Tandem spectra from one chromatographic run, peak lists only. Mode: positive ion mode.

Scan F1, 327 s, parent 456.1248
132.081 100
133.086 22
239.059 27
240.866 25
249.161 19
261.123 10
282.958 24
283.973 22
305.085 26
324.920 30

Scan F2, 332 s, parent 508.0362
132.081 42
133.086 22
203.074 75
293.116 25
294.112 23
321.121 27
351.049 31
361.105 100
387.075 23
429.133 24

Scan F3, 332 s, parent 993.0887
293.117 3
361.103 14
440.175 3
486.186 4
508.172 100
509.176 38
510.177 10
524.132 4
525.138 2
542.151 5

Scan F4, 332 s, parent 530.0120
132.077 85
140.068 77
204.995 100
251.050 77
334.056 73
349.043 80
353.049 93
369.251 75
381.042 72
412.053 77

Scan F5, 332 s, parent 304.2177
107.020 37
118.078 36
130.015 39
157.030 50
159.029 38
203.074 59
212.237 100
244.941 37
245.094 36
256.044 39

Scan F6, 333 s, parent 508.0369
130.066 40
132.082 69
202.051 53
203.069 78
293.116 45
351.056 40
355.075 37
361.104 100
369.063 44
387.066 38

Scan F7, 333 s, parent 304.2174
115.059 19
126.028 21
130.016 19
133.997 19
139.023 23
144.066 21
154.030 21
189.066 22
203.071 25
212.238 100

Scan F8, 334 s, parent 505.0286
132.081 100
192.099 28
203.072 69
281.110 39
293.116 93
351.054 29
355.097 26
361.105 42
440.186 32
456.147 31

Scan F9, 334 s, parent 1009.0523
326.181 30
337.064 28
387.077 34
486.188 34
508.170 83
524.139 72
525.141 55
530.157 100
542.144 47
543.148 37

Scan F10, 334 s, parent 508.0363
132.078 70
161.012 34
163.127 33
200.035 60
291.077 35
294.005 34
361.101 100
361.106 43
387.064 43
480.152 41

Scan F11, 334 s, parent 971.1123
120.079 11
132.079 43
203.072 19
293.116 29
408.143 16
440.188 34
441.185 10
486.191 100
487.193 45
488.194 15

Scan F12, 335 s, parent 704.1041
120.081 59
132.080 32
133.081 26
166.083 45
190.091 22
237.120 39
281.118 17
293.122 31
440.184 100
441.181 38

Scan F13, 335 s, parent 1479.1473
508.180 100
509.164 49
509.192 67
530.153 73
530.186 45
649.092 36
724.167 34
784.117 39
987.655 37
1129.476 42

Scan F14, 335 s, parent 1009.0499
107.963 41
210.055 52
325.089 52
506.998 44
509.160 61
530.149 100
542.135 58
560.191 47
749.264 50
949.361 42

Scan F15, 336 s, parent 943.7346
133.976 66
206.056 81
287.165 66
345.251 61
386.892 79
458.854 64
467.373 64
530.142 100
536.872 87
651.919 66

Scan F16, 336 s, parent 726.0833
162.960 61
214.055 58
292.890 64
301.902 64
355.176 62
510.764 62
530.156 84
551.749 55
579.192 100
586.124 56

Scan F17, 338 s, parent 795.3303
123.039 100
132.985 72
221.168 72
270.988 74
412.858 96
526.136 89
567.232 81
572.815 78
761.654 76
791.180 72

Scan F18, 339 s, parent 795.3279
107.971 64
226.960 100
288.945 76
322.132 60
337.097 79
397.039 62
554.727 64
558.774 71
564.813 78
617.061 65

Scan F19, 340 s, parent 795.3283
120.990 100
132.987 88
158.963 86
222.915 84
357.860 95
472.244 89
524.713 80
624.877 86
656.328 88
684.244 96

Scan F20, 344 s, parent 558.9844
232.064 5
245.206 5
269.082 33
290.894 4
291.061 100
292.064 16
307.025 5
308.040 7
325.272 4
343.051 12

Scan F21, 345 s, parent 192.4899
105.065 38
106.048 51
141.061 24
145.024 47
148.116 37
167.042 12
169.065 11
172.023 100
173.886 34
190.044 64

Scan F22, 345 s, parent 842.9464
291.060 47
307.028 67
313.048 57
325.040 32
343.044 100
344.045 45
361.058 54
575.098 50
597.072 29
598.086 29

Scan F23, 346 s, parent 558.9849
143.118 8
201.107 8
269.078 34
291.062 100
292.063 30
293.067 9
307.027 14
308.031 7
311.090 8
343.057 14

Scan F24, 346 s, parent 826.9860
135.004 28
214.958 31
269.081 100
291.063 97
308.020 40
313.042 30
325.030 40
559.119 36
575.091 40
593.105 28

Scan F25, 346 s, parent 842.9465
158.960 58
282.948 56
292.934 65
325.030 100
343.046 97
343.130 52
344.091 60
575.152 53
597.096 62
755.504 58

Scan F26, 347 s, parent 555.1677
177.033 52
234.103 42
269.080 89
289.155 100
291.064 64
307.168 41
312.169 42
409.182 44
436.039 45
545.982 45

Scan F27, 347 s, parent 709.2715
116.082 82
209.067 65
228.907 88
242.019 67
252.980 73
273.922 100
369.144 73
493.298 88
503.317 67
707.466 73

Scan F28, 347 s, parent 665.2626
150.998 100
158.096 69
256.972 64
289.148 75
343.132 77
434.888 74
589.164 66
596.938 84
608.395 75
663.337 67

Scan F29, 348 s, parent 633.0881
118.064 15
120.081 59
132.080 41
166.087 32
203.070 29
293.117 49
362.139 28
440.183 100
441.189 30
442.187 17

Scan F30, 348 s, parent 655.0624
230.073 13
361.106 26
391.195 13
403.713 13
490.163 21
491.176 16
504.152 14
508.174 100
509.168 37
509.174 47

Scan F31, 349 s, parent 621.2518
243.138 100
270.978 74
287.955 93
288.932 71
294.889 88
358.142 86
402.306 90
455.047 86
537.135 76
611.004 88

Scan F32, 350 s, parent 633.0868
103.056 14
120.081 100
121.085 25
132.081 87
166.087 37
293.116 56
362.138 23
440.185 47
441.187 17
468.183 16

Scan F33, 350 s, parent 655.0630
184.067 37
188.065 23
303.100 23
317.211 17
318.122 23
321.125 17
332.952 17
463.170 18
505.976 17
508.175 100

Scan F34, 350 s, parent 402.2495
109.101 12
129.022 15
138.127 14
186.921 12
212.889 11
283.262 100
284.267 40
285.273 16
296.319 18
342.019 15

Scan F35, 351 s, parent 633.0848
102.907 33
117.073 56
120.080 100
132.080 86
160.074 31
203.074 34
213.202 32
293.116 87
440.188 37
441.186 44

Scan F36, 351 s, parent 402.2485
195.886 18
215.058 19
283.102 14
283.259 100
284.264 29
285.266 25
311.972 19
323.233 17
350.101 28
371.150 17

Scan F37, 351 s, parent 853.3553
112.994 82
120.081 100
173.983 96
332.915 81
378.034 89
440.194 81
525.752 82
587.927 84
677.031 82
807.998 96

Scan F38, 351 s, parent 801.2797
287.138 91
295.210 78
311.041 100
382.933 80
444.058 85
501.291 80
524.133 83
581.824 80
693.803 83
756.193 80

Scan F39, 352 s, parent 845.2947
131.071 74
158.965 86
256.985 100
389.182 88
407.284 92
511.147 88
776.146 84
808.003 100
833.536 76
841.115 84

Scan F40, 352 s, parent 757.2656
138.054 98
144.072 88
188.066 94
229.090 67
269.990 100
350.891 74
352.851 67
357.141 85
442.814 76
635.318 68

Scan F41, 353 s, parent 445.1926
121.068 98
122.060 100
158.105 66
211.963 62
274.004 85
278.134 60
324.311 62
347.176 58
350.123 75
401.165 60

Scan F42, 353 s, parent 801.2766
130.113 91
287.141 85
443.279 94
447.892 100
469.169 78
481.047 87
565.110 69
566.133 74
594.014 72
599.742 72

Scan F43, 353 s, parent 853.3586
107.961 86
134.996 100
278.224 94
350.883 80
369.140 94
390.160 92
480.004 86
520.790 80
627.202 86
782.897 82

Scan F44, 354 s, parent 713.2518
154.933 56
197.038 57
214.125 67
221.927 69
243.120 60
315.204 56
331.841 65
369.144 60
463.248 61
514.163 100

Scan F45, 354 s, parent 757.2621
218.074 79
230.077 65
295.094 100
331.160 89
344.105 88
371.154 82
389.178 67
407.203 77
519.111 82
564.108 79

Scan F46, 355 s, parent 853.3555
135.003 72
274.852 66
354.850 66
369.136 70
373.124 74
374.991 67
527.913 67
533.792 69
701.905 64
808.015 100

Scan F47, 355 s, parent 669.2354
199.091 89
227.125 74
229.103 70
231.125 74
283.258 89
311.284 74
331.176 81
357.152 100
359.213 75
528.641 75

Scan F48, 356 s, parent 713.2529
142.065 85
305.913 72
329.200 81
349.175 100
364.160 83
365.106 92
371.155 83
383.148 77
405.057 98
441.216 81

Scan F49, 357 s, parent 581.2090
106.956 68
156.080 61
171.072 79
185.111 79
243.116 61
259.107 100
262.095 64
309.779 60
399.095 64
537.846 69

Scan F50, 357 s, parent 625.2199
183.096 57
214.119 58
220.932 58
262.276 58
414.489 58
449.215 79
538.104 58
566.024 61
622.422 100
623.445 59

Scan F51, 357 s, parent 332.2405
175.122 34
240.264 100
241.266 49
241.272 29
241.283 36
325.976 51

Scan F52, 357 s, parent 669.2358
158.963 63
167.148 81
227.113 65
322.032 63
330.136 74
371.166 100
407.183 69
437.220 65
463.243 66
559.796 71

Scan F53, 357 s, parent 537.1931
155.075 45
174.191 47
199.093 49
247.944 44
287.169 49
371.157 100
426.216 50
511.399 52
518.988 47
533.861 48

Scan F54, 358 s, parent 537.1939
127.035 73
162.972 68
171.068 57
186.087 100
193.000 57
215.093 60
259.117 60
303.139 74
334.344 60
346.750 57

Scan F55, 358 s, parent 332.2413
114.906 65
117.953 20
220.964 40
227.089 43
240.264 83
241.267 100
301.194 43

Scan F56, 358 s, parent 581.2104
240.150 59
256.966 64
271.900 66
284.934 59
350.779 61
351.130 66
357.160 88
398.686 78
420.940 71
502.491 100

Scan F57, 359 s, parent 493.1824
111.039 58
112.052 48
167.145 49
203.036 49
207.981 49
367.132 52
372.133 47
383.154 100
405.166 54
446.171 47

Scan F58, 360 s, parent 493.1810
142.065 61
155.070 51
171.072 58
243.121 51
256.742 51
291.023 100
384.173 58
388.147 53
412.116 56
419.170 77

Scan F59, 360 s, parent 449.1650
133.061 77
188.006 100
271.982 69
289.717 78
299.029 75
371.151 71
385.227 75
401.198 78
405.162 72
426.159 78

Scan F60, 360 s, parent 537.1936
128.952 79
193.030 79
237.121 79
311.175 96
312.074 94
336.860 83
371.158 92
422.126 100
426.845 79
535.380 81

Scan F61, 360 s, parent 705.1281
205.012 34
229.841 34
271.900 33
357.142 100
358.146 33
365.026 34
371.160 91
372.156 38
519.143 36
701.932 42

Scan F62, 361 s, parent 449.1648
193.924 100
215.093 87
245.079 85
260.233 83
303.076 82
351.133 83
361.105 83
375.188 91
401.163 93
423.152 91

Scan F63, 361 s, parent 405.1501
131.087 67
155.072 80
169.029 71
171.022 100
198.073 84
283.266 76
291.186 69
389.151 55
397.983 84
402.351 69

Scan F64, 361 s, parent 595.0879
135.006 65
215.026 67
285.011 65
357.142 100
371.163 91
371.837 58
373.159 71
455.863 57
473.005 55
592.701 84

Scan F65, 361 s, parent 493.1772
162.125 90
220.991 82
236.074 96
237.146 94
353.124 94
365.076 82
383.157 82
399.139 100
402.199 86
491.320 86

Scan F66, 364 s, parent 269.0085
144.058 38
193.124 58
194.063 38
197.066 41
206.002 39
210.064 43
210.139 37
223.118 34
226.062 100
255.068 63

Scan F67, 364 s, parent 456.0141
179.101 25
227.197 29
370.139 26
371.156 100
371.949 7
372.163 28
386.063 10
390.184 30
392.038 20
408.200 30

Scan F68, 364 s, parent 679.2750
158.963 90
261.252 81
337.105 71
367.193 69
421.239 100
423.185 77
430.269 92
511.044 69
525.392 69
648.354 73

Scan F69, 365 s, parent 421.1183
109.099 36
133.065 33
146.985 100
178.986 35
221.052 52
321.135 41
321.141 29
330.266 29
375.188 30
404.954 40

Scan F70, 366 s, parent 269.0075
103.055 32
107.088 35
124.013 26
126.037 37
163.990 27
169.062 34
181.058 26
181.077 30
226.058 100
254.055 30

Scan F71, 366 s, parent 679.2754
112.962 66
156.954 69
165.027 70
223.088 88
308.949 67
332.828 80
357.141 88
364.110 78
371.167 100
614.310 67

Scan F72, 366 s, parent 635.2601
112.856 77
132.073 87
133.082 100
240.227 68
288.154 70
294.138 73
313.186 73
357.164 78
480.912 72
565.130 70

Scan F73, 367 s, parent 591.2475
125.020 83
357.141 68
365.139 100
373.182 59
385.090 73
456.164 56
486.176 65
566.161 79
587.397 77
588.603 70

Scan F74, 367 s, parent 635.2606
96.011 100
121.086 82
149.026 84
154.075 90
182.910 86
321.304 71
351.186 71
423.136 84
545.307 78
547.373 78

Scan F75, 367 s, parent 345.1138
104.904 45
105.035 100
140.955 39
163.071 42
178.988 33
199.055 42
203.045 45
227.162 46
241.233 31
303.305 44

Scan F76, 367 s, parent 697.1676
135.008 23
164.965 24
305.927 22
358.764 30
371.162 100
373.162 23
392.125 26
401.150 27
434.162 32
539.107 20

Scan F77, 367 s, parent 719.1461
189.932 24
308.984 31
334.956 29
348.732 27
359.126 36
371.160 100
372.164 45
387.163 25
488.122 25
632.262 27

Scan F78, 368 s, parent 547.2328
209.050 72
257.026 59
277.149 65
310.203 61
368.991 83
437.182 67
443.417 100
505.202 78
527.273 93
532.821 87

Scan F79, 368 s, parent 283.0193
165.026 55
182.050 77
191.994 61
209.012 63
220.778 66
239.067 63
250.048 56
266.996 69
267.062 100
268.075 89

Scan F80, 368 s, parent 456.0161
107.086 39
124.971 39
228.852 30
255.210 33
260.082 32
265.000 30
295.094 29
371.162 100
372.169 30
410.293 31

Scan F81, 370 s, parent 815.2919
156.989 80
186.087 100
274.130 84
335.214 80
355.882 80
371.145 78
373.109 72
481.881 90
567.298 100
714.170 76

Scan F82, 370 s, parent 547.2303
209.044 75
232.131 69
315.151 71
366.911 98
373.162 67
388.448 82
420.185 73
446.267 71
455.157 71
485.325 100

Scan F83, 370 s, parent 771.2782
151.936 100
175.947 78
199.097 86
226.960 100
257.144 88
371.166 84
373.147 88
509.834 82
623.524 98
706.299 88

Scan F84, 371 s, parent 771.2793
174.078 100
199.091 84
271.150 100
292.233 86
328.922 74
369.940 75
371.155 77
391.199 91
552.306 72
557.115 81

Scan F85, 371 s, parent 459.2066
105.071 62
127.042 85
188.998 100
212.004 81
357.017 75
371.158 98
375.176 81
399.183 94
423.230 83
446.183 92

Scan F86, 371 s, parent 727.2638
287.142 96
289.226 92
350.857 87
350.988 79
371.159 100
375.168 83
399.159 85
441.814 81
455.773 83
642.346 92

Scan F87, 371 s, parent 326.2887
128.990 57
184.994 60
185.024 36
186.218 100
186.842 30
219.201 61
237.879 61
268.009 71
295.159 44
319.078 34

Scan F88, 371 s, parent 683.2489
171.064 84
283.250 79
294.896 79
303.142 82
341.133 100
358.142 75
371.168 77
563.090 82
628.968 82
679.441 84

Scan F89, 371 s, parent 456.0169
135.087 39
145.013 27
209.030 35
288.996 34
325.218 36
365.148 42
371.161 100
372.167 54
421.283 33
433.180 29

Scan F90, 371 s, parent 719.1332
94.949 29
236.907 28
323.183 30
343.124 34
371.164 100
372.170 34
373.173 32
401.190 31
456.139 29
647.364 34

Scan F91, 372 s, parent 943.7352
220.940 79
226.936 93
241.289 91
372.155 80
393.904 88
403.225 82
453.876 95
557.157 93
751.079 100
934.494 93

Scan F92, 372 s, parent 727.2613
214.110 45
287.147 47
371.160 100
405.214 57
453.020 45
455.658 48
576.231 46
579.197 48
641.359 100
724.772 48

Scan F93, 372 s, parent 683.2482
178.996 85
200.106 77
299.074 88
332.941 78
333.195 91
401.174 74
419.223 75
573.120 77
575.295 77
597.329 100

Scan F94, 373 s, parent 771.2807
135.008 85
187.060 75
371.170 64
372.155 69
373.143 62
520.168 71
545.112 71
549.158 69
576.938 100
768.472 64

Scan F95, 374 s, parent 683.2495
186.084 73
276.117 75
304.332 82
391.219 84
415.831 100
419.220 79
534.542 79
557.148 73
597.323 75
677.285 86

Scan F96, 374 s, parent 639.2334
127.033 49
287.142 42
301.142 44
363.255 41
364.981 49
365.141 76
432.828 44
498.000 50
553.288 100
637.422 42

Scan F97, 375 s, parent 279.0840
113.973 3
117.068 3
121.028 15
122.029 4
128.054 3
134.045 3
149.024 100
150.025 12
167.035 3
266.200 3

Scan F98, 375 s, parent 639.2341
144.039 91
199.097 79
259.124 82
275.109 96
286.131 79
315.095 100
387.241 88
411.961 95
635.910 89
637.337 91

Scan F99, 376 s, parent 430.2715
123.114 20
239.996 14
278.982 16
303.752 15
309.191 14
311.257 16
311.293 100
312.299 51
324.325 15
371.162 20

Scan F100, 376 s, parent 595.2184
127.033 47
131.927 42
140.080 41
155.070 42
243.121 71
259.114 50
303.232 47
317.110 77
509.265 100
511.284 60

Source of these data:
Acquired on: maXis
This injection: method: Bruker maXis qTOF, positive ESI, C18 reversed phase LC-MS/MS; material: natural product library compound MLS001141366; run type: standard
Data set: NIH Natural Products Library
MassIVE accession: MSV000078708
